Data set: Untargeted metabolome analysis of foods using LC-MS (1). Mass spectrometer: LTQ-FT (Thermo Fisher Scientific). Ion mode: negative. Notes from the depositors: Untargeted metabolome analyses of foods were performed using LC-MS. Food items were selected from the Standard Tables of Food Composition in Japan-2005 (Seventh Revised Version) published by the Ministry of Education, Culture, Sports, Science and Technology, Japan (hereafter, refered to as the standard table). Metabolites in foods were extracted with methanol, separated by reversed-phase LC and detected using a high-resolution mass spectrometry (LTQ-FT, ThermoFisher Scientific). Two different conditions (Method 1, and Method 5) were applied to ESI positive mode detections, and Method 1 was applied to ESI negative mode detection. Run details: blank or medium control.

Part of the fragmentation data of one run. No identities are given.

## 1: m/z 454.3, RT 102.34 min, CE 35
391.5 16
407.4 842
408.4 999
409.7 18
435.1 76
436.1 68

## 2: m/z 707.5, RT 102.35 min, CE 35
299.4 863
300.3 406
371.4 50
381.5 61
387.4 999
408.5 52
471.5 41
633.7 63
637.6 39
648.7 129
654.8 77
655.6 273
663.9 132
665.3 80
672.6 95
679.0 54
690.8 440
691.7 282

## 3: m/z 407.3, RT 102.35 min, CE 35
389.4 958
390.4 999

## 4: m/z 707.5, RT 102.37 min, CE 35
297.3 24
299.3 999
300.2 30
359.3 20
393.6 22
407.3 29
465.5 27
563.6 90
634.9 23
644.8 53
647.8 23
648.6 21
653.5 120
661.2 20
671.3 86
688.7 67
689.7 133
690.5 39

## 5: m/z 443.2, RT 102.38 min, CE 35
183.0 76
259.2 83
293.1 80
311.5 83
337.3 103
339.2 104
353.3 195
369.4 106
380.6 74
382.5 124
383.4 82
387.5 999
388.3 189
389.3 538
399.4 247
407.4 383
424.6 245
425.4 422

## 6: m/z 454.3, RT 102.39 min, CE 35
391.4 15
407.4 999
408.5 962
409.4 13
435.2 105
436.3 45

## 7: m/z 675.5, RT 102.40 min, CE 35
299.2 574
309.4 241
358.7 174
415.5 242
431.2 296
481.1 216
576.7 135
587.6 216
593.6 252
605.2 138
615.9 489
631.0 243
631.7 335
639.5 405
643.6 224
657.4 999
658.3 463
659.3 234

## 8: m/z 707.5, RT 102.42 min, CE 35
297.4 36
299.3 999
437.4 16
481.4 20
491.5 15
515.4 16
579.5 21
603.9 15
644.8 77
647.0 23
651.5 16
653.3 64
661.4 41
662.8 34
668.8 16
671.3 43
688.8 46
689.8 213

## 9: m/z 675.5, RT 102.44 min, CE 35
269.4 146
285.1 127
299.4 483
319.3 189
422.8 194
423.8 125
587.6 278
607.5 173
612.9 430
613.7 113
615.8 194
619.4 119
629.5 480
631.3 443
632.2 207
639.4 137
657.2 999
657.9 481

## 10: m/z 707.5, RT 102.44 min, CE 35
299.3 782
300.4 750
301.4 96
387.4 999
410.6 61
507.8 80
537.7 121
566.7 57
593.4 58
620.7 63
655.5 193
665.3 108
665.9 59
672.4 89
673.4 82
675.0 66
690.4 110
691.6 236

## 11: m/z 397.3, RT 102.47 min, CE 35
150.9 35
254.2 50
265.3 31
309.2 72
312.1 27
325.4 999
333.4 42
335.4 226
337.3 155
339.4 83
343.4 830
351.4 90
352.1 27
353.3 233
354.2 50
361.2 65
367.5 29
379.3 641

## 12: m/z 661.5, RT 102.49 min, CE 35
271.2 86
299.3 614
319.7 83
409.2 232
431.5 211
509.7 84
557.8 116
558.4 88
588.5 100
599.8 217
601.8 200
616.2 390
618.2 202
619.2 248
626.3 400
627.2 85
644.2 999
646.0 471

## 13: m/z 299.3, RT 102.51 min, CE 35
163.1 33
184.0 77
184.9 84
185.9 28
199.4 41
208.9 32
236.2 21
237.3 74
239.2 105
241.0 24
253.3 999
254.3 234
255.3 242
263.3 31
280.2 120
281.3 440
283.1 368
284.0 55

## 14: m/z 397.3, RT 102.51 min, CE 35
195.2 27
248.1 31
264.9 31
269.0 36
283.2 35
323.1 34
325.4 999
335.5 196
336.6 28
337.5 36
339.5 98
343.3 573
351.5 84
353.3 162
361.4 57
377.3 27
379.2 370
380.4 72

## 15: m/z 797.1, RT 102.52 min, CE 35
222.9 27
239.0 23
283.1 22
299.1 174
357.1 26
373.2 68
410.1 28
447.0 26
466.1 52
473.3 27
497.1 38
677.8 20
728.4 19
737.1 37
749.4 19
750.6 999
751.4 44
778.0 15

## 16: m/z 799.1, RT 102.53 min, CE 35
283.1 142
299.0 999
300.0 302
301.0 370
373.2 362
374.2 264
375.2 178
433.4 128
454.5 123
609.8 186
694.1 126
730.3 115
739.4 94
751.1 236
752.6 933
762.5 180
780.5 179
781.3 162

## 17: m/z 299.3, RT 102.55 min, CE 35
111.2 41
143.1 33
183.0 53
184.5 31
185.1 50
186.1 48
191.1 38
226.2 30
237.3 38
239.3 226
253.3 999
254.6 539
255.4 112
263.1 31
266.9 42
281.3 663
283.1 397
299.2 38

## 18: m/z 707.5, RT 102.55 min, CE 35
299.3 999
300.4 99
389.4 13
603.7 13
605.6 29
624.5 15
635.7 15
649.7 17
654.6 28
663.5 17
664.6 17
671.4 30
672.3 15
673.8 26
689.8 103
690.7 20
691.4 15
692.6 14

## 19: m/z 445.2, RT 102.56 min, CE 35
277.5 126
314.2 217
334.8 123
343.5 178
353.4 329
355.1 223
381.1 471
383.6 225
386.9 274
388.4 620
389.4 486
399.3 290
401.4 999
403.2 143
408.4 435
409.4 218
426.1 151
427.2 576

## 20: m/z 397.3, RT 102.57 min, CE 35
165.2 34
251.3 72
285.4 38
297.1 50
303.4 31
325.3 999
333.3 97
335.4 434
339.4 90
343.4 742
351.3 187
353.2 327
354.1 47
355.2 68
361.2 51
369.3 54
378.3 45
379.4 633

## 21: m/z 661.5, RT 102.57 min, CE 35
297.1 146
299.3 481
340.0 208
388.2 195
493.1 141
559.0 138
582.7 429
587.9 227
599.8 136
608.4 237
617.8 251
618.7 803
624.3 209
626.5 999
643.9 444
644.6 336
645.7 271
646.5 219

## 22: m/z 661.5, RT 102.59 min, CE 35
299.4 667
317.2 119
401.1 147
407.2 249
523.3 120
573.4 157
586.0 182
599.2 125
599.8 407
601.6 192
615.3 432
617.0 407
617.8 474
625.4 422
626.3 165
635.2 204
643.2 999
645.3 418

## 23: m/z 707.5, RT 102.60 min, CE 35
299.3 999
300.4 67
359.5 14
377.3 24
407.2 14
541.5 13
618.9 16
643.6 25
645.9 16
647.7 23
649.4 19
654.4 23
663.6 29
664.7 18
671.7 40
672.5 12
689.7 138
690.8 65

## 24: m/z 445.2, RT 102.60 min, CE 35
278.2 115
329.4 122
335.6 131
337.3 194
354.6 179
373.3 177
381.1 542
387.4 254
388.6 247
390.4 373
401.5 999
407.3 106
408.4 322
409.5 165
426.8 659
427.6 134
429.6 111
430.6 143

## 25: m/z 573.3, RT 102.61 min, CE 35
517.7 17
519.6 999
537.0 14
537.7 14
555.5 40

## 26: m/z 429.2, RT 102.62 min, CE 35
160.8 107
162.1 89
176.7 111
179.0 170
213.0 82
243.1 77
263.3 169
339.4 590
341.3 640
343.3 131
359.5 161
368.8 120
382.4 80
385.5 310
387.5 121
396.2 333
410.4 87
411.4 999

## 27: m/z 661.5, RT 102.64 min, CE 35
299.3 513
339.3 252
381.1 220
406.9 373
443.4 339
444.7 181
447.5 193
464.1 262
574.5 289
593.6 266
599.6 630
602.5 226
615.5 233
617.5 653
623.2 197
643.4 999
644.1 345
645.5 206

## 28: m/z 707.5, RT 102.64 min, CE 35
299.2 999
300.3 69
359.4 19
377.1 25
408.3 13
585.9 14
616.5 14
645.7 27
646.7 16
654.4 20
661.6 12
662.3 13
665.4 14
671.4 28
672.4 12
673.7 25
689.8 135
690.8 34

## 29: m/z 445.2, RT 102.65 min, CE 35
277.4 170
339.2 138
353.9 108
376.2 161
381.2 218
385.5 136
387.3 242
388.3 438
389.4 105
390.6 118
391.4 185
399.3 207
400.3 117
401.5 999
407.3 314
408.7 197
426.3 250
427.3 579

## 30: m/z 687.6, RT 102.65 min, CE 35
257.2 17
405.2 35
407.1 13
431.1 13
463.4 19
465.3 17
483.2 56
538.9 13
611.1 27
617.2 11
641.7 999
651.5 17
669.4 77

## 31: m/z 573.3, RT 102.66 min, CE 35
511.6 10
518.9 55
519.6 999
530.8 13
535.6 11
537.3 17
555.5 34

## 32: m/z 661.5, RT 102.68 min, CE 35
253.4 186
299.4 999
406.3 154
407.2 162
504.1 113
515.5 111
529.6 147
598.9 128
599.7 134
601.8 110
615.3 263
617.0 277
617.9 365
625.3 321
626.4 180
643.4 686
644.2 137
646.0 294

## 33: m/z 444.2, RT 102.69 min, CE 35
313.3 99
335.4 134
353.9 144
354.5 130
382.9 115
384.5 119
387.4 999
388.4 194
389.4 205
391.5 190
398.1 161
399.4 101
400.3 237
401.4 130
408.3 339
425.5 554
426.4 146
437.2 102

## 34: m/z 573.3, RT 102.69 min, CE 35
519.4 999
520.1 13
528.9 25
554.5 14
555.6 35

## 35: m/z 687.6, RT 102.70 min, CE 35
229.2 13
301.3 19
311.0 10
405.2 21
413.3 11
459.2 13
587.5 13
629.8 11
641.8 999
642.9 35
651.4 36
669.6 43
670.3 12
672.1 45

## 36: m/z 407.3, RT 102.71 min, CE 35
389.4 999
390.3 775

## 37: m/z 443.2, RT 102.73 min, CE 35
130.9 126
277.0 214
337.1 417
339.3 168
340.6 125
341.3 249
353.3 444
381.5 196
383.3 152
387.4 998
388.7 175
389.5 192
398.4 244
399.2 262
406.4 195
407.4 999
424.5 630
425.4 405

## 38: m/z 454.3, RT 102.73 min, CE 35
200.9 11
391.4 22
407.4 999
408.3 828
409.3 15
435.2 105
436.3 41

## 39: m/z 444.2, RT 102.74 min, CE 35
185.2 77
194.1 74
253.3 108
328.1 75
338.4 129
373.3 124
381.1 222
383.3 88
387.5 999
388.5 284
389.3 397
399.2 320
400.3 360
407.5 403
414.3 133
425.3 639
426.5 280
436.0 125

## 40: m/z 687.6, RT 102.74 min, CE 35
227.2 10
389.6 21
415.3 18
431.2 14
435.1 12
481.8 14
555.5 11
611.5 15
623.4 12
626.3 11
641.7 999
642.4 11
643.8 12
651.5 18
655.8 15
669.3 35
670.0 19

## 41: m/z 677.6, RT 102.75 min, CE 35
269.0 142
387.6 142
497.4 143
515.5 227
579.7 191
593.2 205
597.5 395
602.5 154
613.0 149
615.9 814
617.4 98
619.8 138
623.6 492
631.0 95
632.6 422
633.7 541
656.9 119
659.8 999

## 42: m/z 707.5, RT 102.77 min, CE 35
297.1 19
299.3 999
381.6 13
562.6 14
601.8 17
617.8 20
643.6 14
644.8 57
649.8 45
653.3 45
661.1 30
664.9 13
669.4 25
671.5 36
673.9 19
688.9 98
689.9 98
691.4 16

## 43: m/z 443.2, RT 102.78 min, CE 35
167.1 99
259.5 191
271.5 96
292.9 147
311.4 242
335.4 128
339.2 99
353.3 290
374.1 177
380.4 98
387.4 999
389.3 181
397.8 94
398.8 120
399.6 327
407.4 660
424.4 287
425.3 456

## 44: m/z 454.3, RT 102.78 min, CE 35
391.5 18
407.4 999
408.3 847
409.3 10
435.3 81
436.2 55

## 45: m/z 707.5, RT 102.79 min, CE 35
297.0 31
299.3 353
300.2 138
301.3 46
325.3 68
387.4 999
409.0 34
446.5 36
629.3 29
637.7 38
649.5 38
650.6 37
651.5 28
655.4 198
665.0 75
673.2 59
690.7 176
691.5 146

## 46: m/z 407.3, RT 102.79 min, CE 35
389.3 999
390.4 914

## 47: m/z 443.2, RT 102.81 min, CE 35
277.4 210
335.4 148
337.3 169
339.2 172
353.2 449
371.3 247
374.4 156
381.7 231
383.3 166
387.3 999
389.3 530
399.4 491
406.4 175
407.4 364
415.3 208
424.4 443
425.5 311
426.3 169

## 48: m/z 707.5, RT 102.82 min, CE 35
299.2 999
300.2 29
325.1 29
327.5 38
436.2 40
635.5 25
639.3 31
644.2 38
644.8 69
646.0 62
647.8 90
653.5 165
661.0 59
662.9 50
671.7 29
673.9 66
688.8 210
689.9 264

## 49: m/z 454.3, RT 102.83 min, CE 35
391.6 12
407.4 999
408.4 842
434.5 12
435.3 90
436.1 38

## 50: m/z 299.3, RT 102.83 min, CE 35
92.8 11
183.9 24
199.2 15
213.0 14
227.3 39
239.3 21
253.3 999
254.4 328
255.4 66
256.4 93
263.3 19
264.9 12
268.2 13
279.6 29
281.2 146
282.3 198
283.7 86
284.5 32

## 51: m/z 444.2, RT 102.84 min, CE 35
354.2 107
355.5 80
370.5 91
383.3 84
384.5 86
387.4 999
388.5 172
389.4 145
390.4 267
397.6 95
399.2 380
400.6 277
407.4 399
408.3 223
409.5 73
424.7 95
425.5 547
429.4 97

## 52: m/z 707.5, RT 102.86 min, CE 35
297.3 33
299.3 999
455.6 40
509.4 32
514.5 59
577.7 46
585.3 32
643.1 29
644.9 29
645.9 62
647.6 52
649.3 48
653.5 136
663.2 52
664.1 57
671.2 165
688.6 146
689.7 199

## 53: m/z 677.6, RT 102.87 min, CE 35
269.3 265
315.1 130
365.4 72
435.7 78
549.5 102
559.7 81
585.6 110
589.6 90
591.2 113
607.4 81
615.6 485
619.5 343
623.7 99
631.8 291
633.0 76
633.9 116
641.6 217
659.4 999

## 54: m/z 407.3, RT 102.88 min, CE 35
389.4 999
390.4 755

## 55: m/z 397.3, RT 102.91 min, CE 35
253.3 45
281.3 113
282.4 57
293.2 79
301.5 53
325.4 999
329.3 108
333.2 60
335.5 320
337.1 186
343.4 599
351.6 197
353.2 128
355.3 83
360.7 45
361.5 81
378.2 42
379.3 601

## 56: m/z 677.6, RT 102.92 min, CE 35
311.3 170
377.5 256
382.9 211
465.4 172
475.2 338
519.5 401
575.3 264
591.7 255
593.1 204
615.8 999
619.6 308
631.7 232
632.9 801
633.5 510
641.6 290
659.0 899
659.8 775
676.0 176

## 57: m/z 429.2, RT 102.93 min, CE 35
126.8 91
158.6 218
179.0 510
263.3 158
337.5 89
339.4 826
341.3 677
343.4 112
357.3 156
366.6 178
369.1 201
371.3 128
385.4 280
393.2 145
411.4 999
413.3 143
414.4 177
427.0 128

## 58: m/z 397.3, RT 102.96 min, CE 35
265.5 48
267.1 28
307.6 30
311.1 39
317.3 33
323.3 42
325.3 999
334.9 41
335.5 312
337.3 30
339.3 160
343.3 784
351.5 227
353.3 204
355.5 59
361.3 63
378.2 39
379.3 340

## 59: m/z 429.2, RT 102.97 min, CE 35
176.0 80
179.0 376
263.4 81
339.4 878
341.4 544
343.4 120
357.4 218
367.2 202
368.4 117
369.4 108
385.1 101
393.5 294
394.4 92
401.3 127
410.6 266
411.5 999
413.2 197
414.2 126

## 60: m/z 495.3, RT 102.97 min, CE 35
211.0 58
240.9 57
242.9 46
253.1 35
310.8 95
381.3 69
423.7 72
431.0 266
433.5 196
435.4 66
438.0 71
451.3 245
459.5 151
467.2 46
476.4 108
477.4 999
478.5 316
479.3 108

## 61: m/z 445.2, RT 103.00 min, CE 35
253.3 260
259.4 416
337.4 375
343.1 242
353.4 334
371.0 241
381.2 714
387.3 645
388.4 380
389.5 554
400.6 273
401.3 999
407.3 897
408.5 284
409.4 560
417.6 239
426.6 391
427.6 790

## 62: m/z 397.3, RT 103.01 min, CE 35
211.2 53
295.4 64
309.3 60
317.5 54
325.5 999
329.3 67
335.5 339
337.3 77
339.4 218
343.4 469
351.5 178
353.5 254
355.5 44
360.6 125
361.4 73
377.5 80
378.7 175
379.4 445

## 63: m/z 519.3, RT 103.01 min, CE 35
263.1 15
265.0 185
266.1 31
434.6 18
447.5 17
457.5 21
463.5 117
465.5 178
473.5 30
475.4 407
476.5 156
491.3 17
499.6 24
500.8 37
501.5 999
502.5 438
503.4 364
504.5 192

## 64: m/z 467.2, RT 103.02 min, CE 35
213.0 19
423.4 18
431.4 12
448.3 75
449.4 999
450.4 220
451.3 47
452.4 13

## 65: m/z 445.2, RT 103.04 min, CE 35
255.5 169
299.2 164
331.3 210
337.3 179
353.4 257
354.1 196
381.2 274
383.4 151
388.6 409
389.4 395
399.4 160
401.5 999
408.3 512
409.3 399
417.4 222
426.2 503
427.3 714
430.4 191

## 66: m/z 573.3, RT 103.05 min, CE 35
511.5 11
519.5 999
554.6 17
555.6 29

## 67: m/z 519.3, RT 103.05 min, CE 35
265.2 132
266.1 23
267.6 11
353.3 10
457.5 12
459.4 11
463.4 92
465.3 218
473.4 19
475.4 317
476.5 89
477.5 25
480.9 14
499.7 12
501.5 999
502.5 340
503.4 425
504.6 185

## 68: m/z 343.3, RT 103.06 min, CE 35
113.0 21
141.1 19
193.0 21
249.2 22
253.4 29
255.2 22
263.1 22
271.2 30
280.3 40
281.5 38
283.3 39
284.2 21
285.2 32
297.4 35
311.4 138
325.2 999
327.2 80
328.3 24

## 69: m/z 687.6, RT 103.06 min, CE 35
261.2 11
342.5 16
419.6 16
433.9 12
469.8 12
474.4 11
479.3 30
519.9 17
600.3 33
629.7 10
641.8 589
642.7 999
644.6 16
665.5 23
670.1 11
671.8 30
673.2 34

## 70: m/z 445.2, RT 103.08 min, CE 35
201.2 245
335.1 632
339.5 286
354.2 531
357.3 237
359.2 302
381.2 479
382.5 322
388.6 685
389.6 701
390.6 390
398.8 268
401.5 999
407.4 494
408.7 306
409.5 394
417.6 235
427.1 981

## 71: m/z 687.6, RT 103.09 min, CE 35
417.5 11
598.2 13
619.4 11
625.5 17
627.5 13
629.6 17
631.7 16
632.8 19
641.8 999
643.6 16
669.3 36

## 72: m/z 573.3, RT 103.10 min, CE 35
517.9 11
519.5 999
529.2 10
536.6 11
555.5 34

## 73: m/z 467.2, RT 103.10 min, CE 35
405.2 16
421.3 10
423.5 27
449.3 999
450.4 244
451.4 55

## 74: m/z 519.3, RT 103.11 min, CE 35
237.0 19
263.1 15
265.1 164
266.3 18
372.3 11
380.8 10
459.4 12
463.5 126
464.5 31
465.4 212
475.4 371
476.4 101
477.5 38
491.5 11
501.4 999
502.4 316
503.5 359
504.5 157
